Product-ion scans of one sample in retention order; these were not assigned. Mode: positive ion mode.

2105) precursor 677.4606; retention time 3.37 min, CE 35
> 109.1014 9
> 128.8565 5
> 196.1419 6
> 227.1282 15
> 268.8616 6
> 295.9707 7
> 313.2748 8
> 379.9131 6
> 468.3779 11
> 499.2662 6
> 577.2512 7
> 590.4895 14
> 642.3615 6
> 677.4578 100

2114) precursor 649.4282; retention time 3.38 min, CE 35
> 119.9098 52
> 127.0637 48
> 285.2803 55
> 353.2686 50
> 463.3170 100
> 505.9114 50
> 631.4968 51

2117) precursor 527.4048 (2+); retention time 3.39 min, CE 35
> 133.0861 100
> 134.0894 13
> 147.3477 13
> 147.3591 35
> 147.3782 13
> 155.0992 17
> 173.4543 27
> 173.4638 53
> 177.1125 56
> 199.1256 31
> 199.6269 11
> 207.7970 10
> 221.1386 46
> 229.1441 37
> 305.2714 11
> 306.7023 11
> 309.1925 15
> 327.2021 19
> 328.2059 15
> 339.2906 48
> 384.2374 38
> 384.7384 17
> 392.7518 16
> 493.3905 62
> 503.3066 18
> 510.4097 35
> 591.3586 19
> 608.3853 14
> 635.3873 15
> 679.4093 13
> 696.4436 18
> 791.7822 13
> 843.8713 14
> 850.2811 12
> 861.6752 12
> 905.6945 13

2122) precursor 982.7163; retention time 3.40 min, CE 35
> 104.0042 34
> 107.9587 29
> 113.1462 29
> 116.1145 31
> 119.0857 32
> 201.8344 49
> 257.2350 51
> 292.9292 48
> 293.2106 56
> 310.2477 44
> 310.2777 45
> 503.3734 100
> 586.3713 49
> 653.3192 51
> 671.4902 87
> 685.4651 72

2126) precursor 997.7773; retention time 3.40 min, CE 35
> 109.1012 24
> 110.8539 49
> 110.8586 75
> 151.8499 20
> 167.8414 20
> 180.8963 22
> 243.7989 26
> 323.8910 24
> 349.1982 27
> 527.5887 30
> 536.5063 26
> 685.4687 37
> 758.6434 26
> 821.5206 36
> 909.6082 100

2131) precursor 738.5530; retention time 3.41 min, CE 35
> 86.0806 23
> 86.9040 26
> 87.9476 27
> 93.1071 23
> 95.0856 39
> 125.0439 31
> 129.1034 32
> 134.0656 38
> 176.9584 40
> 217.2162 49
> 227.1290 55
> 257.2413 47
> 263.3297 49
> 304.0049 45
> 319.9926 52
> 326.9802 47
> 339.2908 100
> 454.3369 49
> 532.5228 55
> 680.9691 50

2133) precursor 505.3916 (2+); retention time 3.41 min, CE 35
> 111.1168 6
> 123.3662 6
> 131.0699 6
> 133.0861 100
> 134.0898 9
> 134.2183 6
> 143.1574 7
> 160.4024 7
> 166.1640 6
> 173.4550 51
> 173.4647 51
> 176.8846 6
> 177.1125 53
> 190.2600 7
> 199.1257 18
> 207.3197 7
> 221.1390 35
> 231.1342 7
> 262.0745 7
> 265.1657 16
> 271.9403 8
> 275.2473 8
> 302.4706 7
> 341.3425 8
> 362.2236 30
> 362.7235 13
> 405.6283 7
> 459.2806 16
> 503.3091 11
> 546.8391 8
> 547.3337 20
> 564.3588 9
> 591.3605 22
> 635.3844 11
> 652.4130 9
> 855.8872 8

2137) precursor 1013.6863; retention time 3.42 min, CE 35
> 109.1014 6
> 118.9837 3
> 121.1011 4
> 126.1396 3
> 127.8657 3
> 172.9985 4
> 190.1476 5
> 339.9326 4
> 346.0639 4
> 372.4010 5
> 403.2146 4
> 476.9426 5
> 499.2119 4
> 512.8767 5
> 551.4630 5
> 878.3173 5
> 925.6056 9
> 1013.6857 100

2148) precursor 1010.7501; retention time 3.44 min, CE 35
> 104.9080 24
> 107.0857 72
> 109.1013 64
> 119.0857 36
> 121.1015 53
> 131.0857 39
> 135.1168 47
> 137.0961 53
> 151.1124 54
> 157.9814 42
> 161.1326 60
> 202.1603 39
> 244.8350 49
> 251.8148 45
> 275.2022 51
> 277.2166 71
> 293.2113 64
> 781.5522 58
> 785.5286 58
> 917.9918 47
> 928.3286 53
> 1010.7513 100

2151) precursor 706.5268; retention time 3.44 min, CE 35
> 109.1016 40
> 113.8915 39
> 128.9524 36
> 133.0868 39
> 144.9671 43
> 165.9781 45
> 339.2927 100
> 343.7624 36
> 646.2314 39
> 671.4920 65

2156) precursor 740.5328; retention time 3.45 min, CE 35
> 83.0856 33
> 89.0599 48
> 89.1073 37
> 89.8675 37
> 95.0493 30
> 95.0855 76
> 105.9848 38
> 109.1013 51
> 110.8818 48
> 183.0067 50
> 227.1280 96
> 278.7092 54
> 313.2739 100
> 336.9945 62
> 339.2900 95
> 401.9262 69
> 430.8438 63
> 441.2505 93
> 493.3902 72
> 588.7723 68

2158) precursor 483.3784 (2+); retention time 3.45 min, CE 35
> 117.0910 10
> 124.0809 7
> 133.0860 100
> 134.0894 9
> 147.3392 7
> 147.3503 8
> 147.3590 19
> 147.3691 9
> 173.4568 29
> 173.4659 9
> 177.1125 48
> 178.1162 7
> 195.1235 6
> 199.1255 13
> 221.1387 31
> 243.1514 8
> 265.1648 10
> 278.6271 6
> 283.1754 20
> 284.1795 15
> 340.2103 27
> 340.7116 13
> 367.1944 6
> 415.2530 7
> 415.5502 6
> 459.2820 11
> 466.3504 6
> 466.3841 21
> 503.3077 15
> 547.3336 17
> 564.3581 8
> 591.3596 10
> 635.3890 14
> 715.3394 6
> 826.0090 6
> 949.7283 8

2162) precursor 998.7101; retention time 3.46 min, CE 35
> 126.9896 28
> 128.9374 30
> 193.1385 33
> 198.2541 33
> 202.2183 37
> 424.2199 36
> 627.9594 38
> 802.6397 47
> 911.6243 100
> 916.9952 41
> 981.7073 56

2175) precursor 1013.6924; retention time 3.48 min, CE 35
> 99.0079 2
> 101.1291 2
> 120.0983 3
> 121.1011 3
> 130.8576 3
> 144.1751 3
> 145.8407 3
> 163.0896 3
> 185.2287 3
> 201.2146 4
> 221.2256 3
> 341.9630 4
> 369.2250 4
> 409.9294 3
> 477.7632 5
> 822.0984 4
> 841.5836 5
> 925.6051 7
> 1013.6910 100

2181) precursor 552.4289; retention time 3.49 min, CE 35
> 73.0285 47
> 85.1012 61
> 85.9296 35
> 86.8642 35
> 89.0598 100
> 116.0791 40
> 133.0861 86
> 137.8553 36
> 141.9645 33
> 146.8245 41
> 177.1127 48
> 184.0737 48
> 191.9409 39
> 260.2381 60
> 283.1760 58
> 312.1461 39
> 380.9155 39
> 492.3332 41

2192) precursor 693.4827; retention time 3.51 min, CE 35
> 93.9595 11
> 135.0145 8
> 135.0338 9
> 188.7940 8
> 238.0942 10
> 322.9951 9
> 693.4726 100

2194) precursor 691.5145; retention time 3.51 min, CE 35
> 89.0598 2
> 133.0862 1
> 177.1125 1
> 184.0736 1
> 284.8383 1
> 289.1805 1
> 295.3579 1
> 339.2907 1
> 353.2317 2
> 409.2585 1
> 472.0843 1
> 513.9308 1
> 628.4681 1
> 691.5154 100

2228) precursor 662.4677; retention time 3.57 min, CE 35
> 145.8920 13
> 155.8488 12
> 220.8302 11
> 285.0906 11
> 307.1812 12
> 379.4355 12
> 478.2738 13
> 576.2382 12
> 582.6439 14
> 662.4700 100

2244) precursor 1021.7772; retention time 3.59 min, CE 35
> 107.8830 38
> 137.1122 50
> 146.9081 52
> 159.9950 51
> 209.0384 73
> 227.0979 64
> 273.1843 67
> 280.0103 64
> 294.2170 72
> 459.7548 73
> 476.0221 72
> 608.0459 77
> 957.1362 100

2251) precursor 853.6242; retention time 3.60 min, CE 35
> 93.0699 31
> 95.0858 100
> 109.1012 93
> 127.0769 36
> 133.1012 44
> 183.0331 45
> 197.9116 56
> 227.1283 63
> 494.3935 74
> 612.4724 58
> 616.5021 52
> 628.9054 63

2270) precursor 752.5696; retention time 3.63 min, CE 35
> 89.0600 68
> 95.9734 62
> 109.1015 61
> 114.0854 57
> 121.1015 63
> 128.1046 51
> 245.8580 86
> 301.0580 84
> 389.8938 100
> 492.9027 94
> 718.2363 100

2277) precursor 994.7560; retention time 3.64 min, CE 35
> 101.0463 16
> 103.8793 15
> 105.0699 16
> 105.1283 15
> 107.0856 16
> 109.1014 36
> 119.0857 20
> 126.9571 19
> 145.1017 26
> 163.1984 24
> 172.1528 22
> 243.8631 27
> 277.2161 54
> 288.1469 28
> 291.1957 40
> 293.2130 37
> 417.0013 25
> 479.3750 29
> 507.4066 33
> 565.9787 29
> 611.4662 36
> 613.4832 35
> 627.4612 44
> 629.4832 37
> 894.6618 34
> 994.7484 100

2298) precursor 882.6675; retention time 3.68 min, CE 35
> 91.0543 29
> 93.0700 68
> 94.9745 26
> 95.0857 75
> 96.9213 31
> 97.1011 46
> 98.9426 27
> 99.0806 28
> 105.1230 29
> 107.0855 61
> 109.1013 87
> 121.1015 85
> 127.8333 32
> 131.0851 40
> 133.1010 58
> 135.0808 43
> 135.1167 43
> 147.1170 66
> 155.1069 43
> 227.1282 100
> 277.2166 92
> 293.2127 85
> 329.2119 59
> 509.3858 73
> 572.1677 54

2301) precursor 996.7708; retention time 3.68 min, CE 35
> 105.0700 51
> 107.0855 45
> 109.1013 100
> 114.9440 28
> 119.0854 40
> 121.1014 51
> 133.1017 47
> 135.1171 54
> 139.1120 54
> 145.1010 37
> 147.1175 39
> 217.8157 40
> 220.1652 42
> 273.1847 48
> 275.2013 48
> 394.7350 41
> 446.0853 46
> 555.0380 46
> 555.4089 48
> 615.4990 86
> 629.4808 70
> 661.7264 45
> 726.1714 48
> 775.4875 45
> 805.7480 45
> 908.5978 60
> 946.0196 47
> 957.1607 49

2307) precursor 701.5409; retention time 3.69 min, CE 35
> 83.0860 38
> 89.0604 51
> 109.1019 40
> 119.0866 38
> 133.0871 52
> 227.1291 51
> 228.1330 43
> 307.0407 41
> 311.2606 59
> 421.4016 36
> 450.4277 38
> 466.3669 99
> 499.9308 37
> 506.3976 100
> 647.2105 37
> 701.5448 62

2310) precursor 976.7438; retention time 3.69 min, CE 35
> 102.0992 41
> 109.1013 47
> 121.9108 43
> 133.0860 49
> 135.1174 59
> 212.9262 61
> 241.1811 75
> 275.2011 83
> 293.2140 81
> 353.2307 100
> 389.0305 73
> 435.7986 75
> 599.1770 77
> 630.4846 92
> 902.3385 72
> 954.6161 85

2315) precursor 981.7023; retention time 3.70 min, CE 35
> 104.1259 2
> 109.0802 3
> 109.1014 4
> 110.0786 2
> 115.8874 3
> 148.8945 3
> 164.8420 4
> 186.0930 3
> 218.0728 4
> 224.7776 4
> 227.1268 4
> 259.8659 4
> 260.2089 4
> 316.2978 4
> 508.3752 5
> 615.5039 4
> 616.5049 6
> 669.4725 8
> 671.4850 6
> 685.4640 7
> 893.6129 10
> 937.7321 5
> 937.8306 6
> 981.7007 100

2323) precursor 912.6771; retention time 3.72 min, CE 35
> 93.0700 43
> 95.0857 99
> 109.1012 53
> 113.8785 36
> 114.0293 37
> 132.8539 45
> 135.1170 75
> 154.0575 42
> 158.8701 51
> 186.1933 50
> 227.1288 100
> 355.9037 53
> 507.3202 61
> 565.4097 60
> 890.4392 66

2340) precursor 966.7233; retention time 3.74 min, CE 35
> 103.9646 40
> 107.0856 47
> 109.1012 71
> 118.9614 38
> 119.0860 70
> 121.1014 68
> 123.9966 42
> 133.0859 69
> 133.1016 44
> 139.1295 45
> 145.1015 70
> 149.1327 56
> 161.1323 74
> 215.1299 54
> 227.1285 100
> 229.1437 71
> 277.2182 90
> 343.4243 57
> 436.8527 67
> 492.5570 83
> 522.5753 66
> 532.1497 62
> 585.4553 100
> 589.4869 86
> 719.5577 66
> 772.5767 76
> 855.2552 77
> 964.7028 75

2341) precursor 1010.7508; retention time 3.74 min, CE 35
> 105.0699 71
> 107.0856 56
> 109.1015 88
> 115.0548 30
> 117.0702 29
> 121.1013 45
> 123.1171 35
> 125.0964 43
> 131.0856 41
> 133.1013 57
> 140.0602 38
> 147.1169 35
> 149.1330 42
> 151.1121 41
> 159.1176 41
> 161.1325 42
> 163.1119 36
> 237.8439 51
> 263.2376 73
> 267.3195 46
> 277.2169 52
> 289.1796 50
> 293.2113 51
> 313.3279 49
> 314.1443 46
> 514.0099 46
> 523.3572 45
> 529.3917 61
> 531.4064 62
> 536.1269 49
> 599.5056 52
> 615.4961 100
> 631.4919 60
> 670.8427 54
> 771.6136 100
> 893.7214 82

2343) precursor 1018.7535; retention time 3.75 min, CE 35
> 105.0700 32
> 107.0856 27
> 109.1013 53
> 119.0852 29
> 121.1013 37
> 153.0983 33
> 159.9310 32
> 167.9554 33
> 236.2250 37
> 251.3083 39
> 291.2812 40
> 293.2121 100
> 297.1472 43
> 306.9802 37
> 350.7766 52
> 351.2148 49
> 371.3856 38
> 628.8540 43
> 846.6284 45
> 930.6340 91

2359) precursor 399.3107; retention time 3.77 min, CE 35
> 71.0855 1
> 100.9427 1
> 121.8702 1
> 147.0658 1
> 275.2850 1
> 290.8984 1
> 296.2946 1
> 399.3095 100

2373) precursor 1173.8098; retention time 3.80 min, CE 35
> 112.8875 1
> 120.1525 1
> 185.0923 2
> 188.0737 2
> 194.7755 2
> 203.7807 2
> 276.7266 2
> 279.9346 2
> 296.7691 2
> 501.3096 2
> 873.9108 2
> 1131.1853 3
> 1173.8090 100

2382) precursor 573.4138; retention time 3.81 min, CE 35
> 79.0634 2
> 89.0597 3
> 126.0049 2
> 133.0862 3
> 159.0982 2
> 233.0767 5
> 317.2090 4
> 356.6873 2
> 373.2365 3
> 535.8124 2
> 573.4138 100

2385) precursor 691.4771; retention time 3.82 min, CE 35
> 184.0737 58
> 339.2914 10
> 351.2161 12
> 353.2310 100
> 409.2578 44
> 435.2383 9
> 519.3696 13
> 575.3936 37
> 617.4374 13
> 673.5054 14

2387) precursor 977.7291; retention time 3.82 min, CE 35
> 109.1013 1
> 353.2310 5
> 647.4873 14
> 721.4879 11
> 977.7269 100

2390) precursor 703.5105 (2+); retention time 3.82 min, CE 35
> 173.4555 4
> 173.4651 3
> 395.2784 5
> 451.3041 4
> 533.3827 7
> 705.4795 24
> 705.5276 100

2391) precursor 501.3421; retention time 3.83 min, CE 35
> 113.0346 2
> 148.0139 2
> 236.9016 3
> 314.1488 3
> 483.4061 8
> 501.3420 100

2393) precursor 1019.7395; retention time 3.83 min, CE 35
> 105.0701 1
> 109.1015 1
> 119.0859 1
> 128.0327 1
> 148.1074 1
> 148.9548 1
> 150.1929 1
> 198.1149 1
> 198.7797 1
> 255.1742 1
> 285.0956 1
> 351.2168 1
> 353.2326 4
> 435.3859 1
> 569.4075 1
> 579.3593 1
> 601.4133 1
> 649.3945 2
> 673.5049 7
> 674.5100 1
> 689.4976 2
> 737.4803 2
> 745.5264 3
> 746.9641 1
> 759.5519 2
> 787.5701 1
> 815.6049 1
> 830.0200 1
> 845.6158 7
> 901.6417 5
> 931.6527 21
> 1001.7343 3
> 1019.7392 100

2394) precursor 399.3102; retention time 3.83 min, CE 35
> 67.9754 1
> 71.0857 1
> 89.9840 1
> 126.0740 1
> 129.0548 1
> 225.8523 1
> 296.2944 1
> 360.0987 1
> 399.3094 100

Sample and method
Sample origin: Homo sapiens
Acquired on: Obitrap ID-X Tribrid
Sample: method: reversed-phase C18, positive ESI, lipidomics; time: 2-10 days (fresh, pre-placement); clinical group: deceased body donor; material: tibial bone; decomposition stage: Fresh
Dataset: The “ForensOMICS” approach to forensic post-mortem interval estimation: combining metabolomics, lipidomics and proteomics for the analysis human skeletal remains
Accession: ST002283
